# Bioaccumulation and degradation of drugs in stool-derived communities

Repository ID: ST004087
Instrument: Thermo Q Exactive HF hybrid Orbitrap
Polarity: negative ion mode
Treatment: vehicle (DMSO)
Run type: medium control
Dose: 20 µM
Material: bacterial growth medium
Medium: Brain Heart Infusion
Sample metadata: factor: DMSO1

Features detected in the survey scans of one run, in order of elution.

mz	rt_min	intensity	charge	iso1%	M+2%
462.185	2.98	3.5e5	1	21	-
317.110	2.98	3.4e5	-	-	-
316.115	2.98	2.9e5	-	-	-
242.078	2.98	2.5e5	-	-	-
312.132	2.98	2.2e5	-	-	-
306.094	2.98	2.0e5	-	-	-
520.749	2.98	1.8e5	-	-	-
245.126	2.99	1.0e6	-	-	-
274.152	2.99	7.9e5	-	-	-
229.046	2.99	4.2e5	-	-	-
224.068	2.99	3.8e5	-	-	-
217.119	2.99	3.8e5	1	11	-
660.809	2.99	3.2e5	2	62	-
490.180	2.99	2.0e5	-	-	-
681.178	2.99	1.7e5	-	-	-
540.172	2.99	1.5e5	-	-	-
201.051	3.00	5.7e5	-	-	-
345.178	3.00	5.3e5	-	-	-
317.147	3.00	4.8e5	-	-	-
404.142	3.00	3.8e5	1	17	-
374.132	3.00	3.7e5	1	15	-
414.283	3.00	2.0e5	-	-	-
610.060	3.00	1.9e5	-	-	-
704.238	3.00	1.8e5	-	-	-
224.023	3.00	1.5e5	-	-	-
231.110	3.00	1.4e5	-	-	-
230.126	3.01	8.4e5	-	-	-
302.147	3.01	8.1e5	1	11	12
190.968	3.01	3.8e5	-	-	-
268.105	3.01	3.6e5	-	-	-
191.029	3.01	3.3e5	-	-	-
521.739	3.01	3.2e5	2	45	-
304.526	3.01	2.9e5	-	-	-
161.093	3.01	2.7e5	-	-	-
386.278	3.01	2.3e5	1	24	-
361.045	3.01	2.1e5	-	-	-
359.169	3.01	1.6e5	-	-	-
336.042	3.01	1.6e5	-	-	-
269.089	3.01	7.2e5	1	11	-
335.157	3.01	7.0e5	-	-	-
324.529	3.01	5.1e5	-	-	-
303.167	3.01	2.5e5	-	-	-
652.343	3.01	2.5e5	1	36	-
228.063	3.01	1.7e5	-	-	-
487.211	3.01	1.6e5	2	50	-
301.163	3.02	6.0e5	1	11	-
260.137	3.02	6.0e5	-	-	-
273.157	3.02	5.0e5	1	15	-
203.103	3.02	3.9e5	-	-	-
191.009	3.02	2.8e5	-	-	-
616.295	3.02	1.8e5	-	-	-
513.124	3.02	1.6e5	-	-	-
370.137	3.02	1.4e5	-	-	-
477.148	3.02	1.4e5	-	-	-
549.217	3.03	1.4e6	1	22	5
190.973	3.03	6.4e5	-	-	-
288.132	3.03	5.1e5	-	-	-
395.241	3.03	4.8e5	1	18	-
184.001	3.03	3.1e5	-	-	-
589.279	3.03	2.8e5	2	57	-
287.148	3.03	2.3e5	-	-	-
333.178	3.03	1.7e5	-	-	-
403.183	3.03	1.4e5	-	-	-
111.008	3.04	1.4e6	1	7	-
333.059	3.04	8.8e5	1	11	-
259.141	3.04	8.4e5	1	11	-
191.069	3.04	6.7e5	-	-	-
361.173	3.04	3.7e5	1	16	-
854.778	3.04	1.5e5	2	61	-
405.127	3.04	1.5e5	-	-	-
402.199	3.04	8.6e5	1	16	-
621.201	3.04	6.1e5	1	26	-
515.320	3.04	4.6e5	1	23	-
360.189	3.04	2.5e5	-	-	-
307.151	3.05	1.5e6	1	13	3
549.180	3.05	5.8e5	1	23	-
190.969	3.05	5.5e5	1	7	-
578.689	3.05	4.4e5	2	57	-
389.168	3.05	3.0e5	-	-	-
388.184	3.05	2.8e5	-	-	-
606.075	3.05	2.2e5	-	-	-
564.180	3.05	1.9e5	-	-	-
304.034	3.05	1.7e5	-	-	-
191.067	3.06	6.7e5	-	-	-
347.157	3.06	5.7e5	1	13	-
324.037	3.06	4.0e5	-	-	-
375.152	3.06	2.7e5	-	-	-
338.067	3.06	1.7e5	-	-	-
458.078	3.06	1.7e5	-	-	-
113.936	3.06	9.3e5	-	-	-
100.933	3.06	4.4e5	-	-	-
344.040	3.06	3.8e5	2	22	-
195.859	3.06	1.7e5	-	-	-
210.904	3.07	1.2e6	-	-	-
79.956	3.07	2.3e5	-	-	-
158.978	3.08	1.2e6	1	13	14
116.071	3.08	1.1e6	-	-	-
196.923	3.08	1.1e6	-	-	-
288.987	3.08	4.3e5	-	-	-
97.959	3.08	4.0e5	-	-	-
196.885	3.08	2.7e5	-	-	-
216.909	3.08	2.4e5	-	-	-
196.931	3.08	2.3e5	-	-	-
164.934	3.08	1.4e5	-	-	-
282.157	3.08	6.2e5	1	15	-
421.076	3.08	4.7e5	1	13	-
356.990	3.08	3.2e5	-	-	-
174.937	3.08	1.5e5	-	-	-
668.078	3.08	1.3e5	-	-	-
259.023	3.09	7.1e5	1	8	-
301.199	3.09	3.1e5	-	-	-
458.031	3.09	1.8e5	-	-	-
350.103	3.10	5.2e5	1	12	-
273.193	3.10	4.7e5	1	14	-
191.069	3.11	6.7e5	-	-	-
133.013	3.11	5.6e5	1	7	-
618.672	3.11	3.5e5	2	54	-
489.055	3.11	1.7e5	2	32	-
457.538	3.11	2.3e5	-	-	-
530.295	3.11	1.8e5	1	26	-
477.541	3.12	2.3e5	2	30	-
457.047	3.13	1.5e5	-	-	-
96.969	3.13	1.4e6	-	-	-
111.008	3.14	1.3e6	-	-	-
133.013	3.14	6.2e5	-	-	-
477.050	3.14	3.8e5	1	14	-
497.053	3.15	2.3e5	2	32	-
61.987	3.15	2.7e5	-	-	-
111.008	3.17	1.3e6	-	-	-
118.050	3.17	5.7e5	-	-	-
87.008	3.17	3.3e5	-	-	-
486.546	3.17	1.4e5	2	36	-
146.938	3.18	6.5e5	1	3	-
191.009	3.18	2.7e5	-	-	-
96.969	3.19	1.5e6	-	-	-
111.008	3.19	1.5e6	-	-	-
116.928	3.19	9.0e5	-	-	-
118.050	3.19	5.4e5	-	-	-
87.008	3.19	3.3e5	-	-	-
191.067	3.19	7.1e5	-	-	-
104.034	3.20	2.6e5	-	-	-
61.987	3.20	3.4e5	-	-	-
191.011	3.20	2.4e5	-	-	-
96.969	3.21	1.6e6	-	-	-
190.970	3.21	6.3e5	1	7	-
190.973	3.22	5.3e5	-	-	-
191.070	3.22	4.2e5	1	7	-
187.941	3.23	2.8e5	-	-	-
96.969	3.26	1.4e6	-	-	-
231.932	3.26	1.2e6	-	-	-
116.928	3.26	1.1e6	-	-	-
118.050	3.26	5.5e5	-	-	-
190.970	3.26	4.7e5	1	6	-
96.959	3.26	2.7e5	-	-	-
89.024	3.27	4.2e5	-	-	-
293.049	3.27	1.3e5	-	-	-
174.956	3.27	1.5e6	1	4	1
118.050	3.28	5.5e5	-	-	-
61.987	3.29	5.4e5	-	-	-
96.969	3.31	1.3e6	-	-	-
191.070	3.31	3.1e5	-	-	-
289.937	3.33	2.1e5	-	-	-
96.969	3.34	1.4e6	-	-	-
191.070	3.34	2.3e5	-	-	-
116.928	3.35	1.2e6	-	-	-
118.050	3.36	4.9e5	-	-	-
191.066	3.36	3.0e5	-	-	-
242.943	3.36	1.4e5	-	-	-
180.973	3.37	3.1e5	-	-	-
116.928	3.39	1.5e6	-	-	-
190.973	3.39	2.4e5	-	-	-
112.964	3.39	1.4e5	-	-	-
68.995	3.40	9.4e5	-	-	-
118.050	3.40	4.9e5	-	-	-
191.068	3.40	2.9e5	-	-	-
113.006	3.40	1.9e5	-	-	-
61.987	3.41	7.1e5	-	-	-
88.040	3.41	2.7e5	-	-	-
96.969	3.42	1.2e6	-	-	-
191.066	3.43	2.4e5	-	-	-
190.971	3.43	2.5e5	-	-	-
96.969	3.45	1.2e6	-	-	-
68.995	3.45	8.0e5	-	-	-
119.034	3.45	2.3e5	-	-	-
118.050	3.46	5.7e5	-	-	-
273.943	3.47	1.7e5	-	-	-
100.933	3.48	9.8e5	-	-	-
191.069	3.48	2.0e5	-	-	-
96.969	3.49	1.2e6	-	-	-
115.920	3.49	1.1e6	-	-	-
173.926	3.50	4.7e5	-	-	-
111.008	3.51	3.4e5	-	-	-
258.916	3.54	1.5e5	-	-	-
196.894	3.54	3.1e5	-	-	-
191.069	3.54	1.4e5	-	-	-
61.987	3.55	8.1e5	-	-	-
111.008	3.55	3.1e5	-	-	-
100.933	3.57	1.5e6	-	-	-
144.923	3.57	1.0e6	-	-	-
118.050	3.57	5.0e5	-	-	-
